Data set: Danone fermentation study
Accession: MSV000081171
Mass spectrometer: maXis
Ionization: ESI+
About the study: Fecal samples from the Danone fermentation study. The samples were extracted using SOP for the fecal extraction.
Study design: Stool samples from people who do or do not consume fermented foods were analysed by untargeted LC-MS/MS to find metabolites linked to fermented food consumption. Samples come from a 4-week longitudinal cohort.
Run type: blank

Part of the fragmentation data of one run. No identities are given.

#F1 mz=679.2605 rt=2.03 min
```
337.1048 -> 396
338.0719 -> 34
338.1071 -> 198
339.1116 -> 37
345.0528 -> 23
365.1357 -> 1000
366.1379 -> 214
367.0940 -> 21
367.1376 -> 37
418.9640 -> 21
444.4114 -> 26
517.7736 -> 21
528.8681 -> 26
564.1026 -> 21
```

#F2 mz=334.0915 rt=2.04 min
```
89.0579 -> 31
105.0322 -> 142
149.0104 -> 32
149.0596 -> 1000
150.0640 -> 248
151.0710 -> 29
157.0649 -> 41
160.9897 -> 32
165.0234 -> 41
168.9250 -> 28
171.9852 -> 35
209.0257 -> 38
215.0198 -> 34
253.1947 -> 28
276.9087 -> 73
291.1062 -> 34
307.1440 -> 38
315.1247 -> 36
317.1413 -> 28
326.9762 -> 28
330.8520 -> 66
332.1832 -> 32
```

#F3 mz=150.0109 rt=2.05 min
```
80.9873 -> 229
88.0129 -> 176
89.0583 -> 153
105.0332 -> 1000
128.0190 -> 168
132.0028 -> 191
150.0128 -> 901
```

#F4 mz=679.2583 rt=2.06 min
```
105.0325 -> 23
115.0447 -> 25
285.0475 -> 21
316.3492 -> 26
336.3345 -> 24
337.0467 -> 33
337.1043 -> 352
338.1045 -> 117
365.1361 -> 1000
366.1417 -> 206
367.1315 -> 40
386.4171 -> 26
501.9790 -> 21
547.7438 -> 26
633.9521 -> 23
645.5042 -> 27
```

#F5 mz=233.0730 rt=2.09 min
```
105.0347 -> 742
106.0301 -> 268
149.1338 -> 165
156.0024 -> 361
160.9876 -> 546
179.0020 -> 423
180.0176 -> 258
188.0935 -> 278
189.1128 -> 247
190.9613 -> 206
196.9927 -> 309
197.0140 -> 443
201.0651 -> 206
207.0573 -> 289
209.0662 -> 309
212.9462 -> 185
214.0317 -> 289
215.0233 -> 1000
216.0266 -> 278
222.1208 -> 433
```

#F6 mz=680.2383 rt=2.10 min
```
337.1067 -> 443
338.1090 -> 109
340.1064 -> 31
365.1367 -> 1000
366.1420 -> 253
367.1418 -> 41
```

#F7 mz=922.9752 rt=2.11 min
```
229.9259 -> 145
247.9320 -> 415
250.9140 -> 143
299.9352 -> 102
319.9365 -> 157
320.9201 -> 102
321.9312 -> 335
339.9384 -> 172
341.9355 -> 123
431.9514 -> 104
433.9423 -> 190
563.9300 -> 88
565.9563 -> 339
655.9787 -> 92
657.9767 -> 114
677.9811 -> 394
678.9709 -> 147
679.9641 -> 121
789.8844 -> 114
789.9352 -> 90
789.9888 -> 1000
808.0202 -> 94
```

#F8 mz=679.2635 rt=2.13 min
```
137.1067 -> 26
337.1048 -> 620
338.1070 -> 60
339.1083 -> 29
364.8495 -> 21
365.0902 -> 33
365.1345 -> 1000
366.1379 -> 193
367.1481 -> 32
399.9729 -> 23
416.9042 -> 21
529.0249 -> 24
544.0853 -> 21
550.0099 -> 21
576.2289 -> 23
```

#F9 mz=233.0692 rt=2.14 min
```
105.0321 -> 292
114.8578 -> 354
116.9986 -> 246
144.9937 -> 538
149.0608 -> 277
158.9242 -> 523
196.9897 -> 261
197.0134 -> 1000
210.0280 -> 431
210.9495 -> 446
215.0217 -> 769
219.0214 -> 431
221.0857 -> 708
227.9641 -> 369
```

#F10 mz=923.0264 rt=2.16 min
```
245.9378 -> 155
247.9337 -> 378
248.9174 -> 114
256.9656 -> 132
302.9231 -> 114
319.9322 -> 204
321.9296 -> 128
341.9351 -> 111
411.9380 -> 109
431.9479 -> 213
433.9552 -> 128
453.9497 -> 295
545.9523 -> 153
565.9756 -> 253
566.9551 -> 144
657.9693 -> 246
675.9720 -> 148
677.9775 -> 1000
678.9758 -> 155
789.9881 -> 731
790.9924 -> 181
807.9860 -> 111
```

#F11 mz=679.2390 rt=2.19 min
```
337.0399 -> 28
337.1047 -> 412
338.1057 -> 54
365.1363 -> 1000
366.1418 -> 243
367.1400 -> 51
```

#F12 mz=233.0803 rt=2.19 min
```
75.0858 -> 102
105.0330 -> 73
146.9711 -> 83
158.9286 -> 51
161.0065 -> 89
172.9500 -> 61
191.9632 -> 89
196.9899 -> 73
198.0213 -> 86
201.9323 -> 80
209.0708 -> 195
215.0209 -> 67
216.0207 -> 77
229.0356 -> 54
233.0767 -> 1000
```
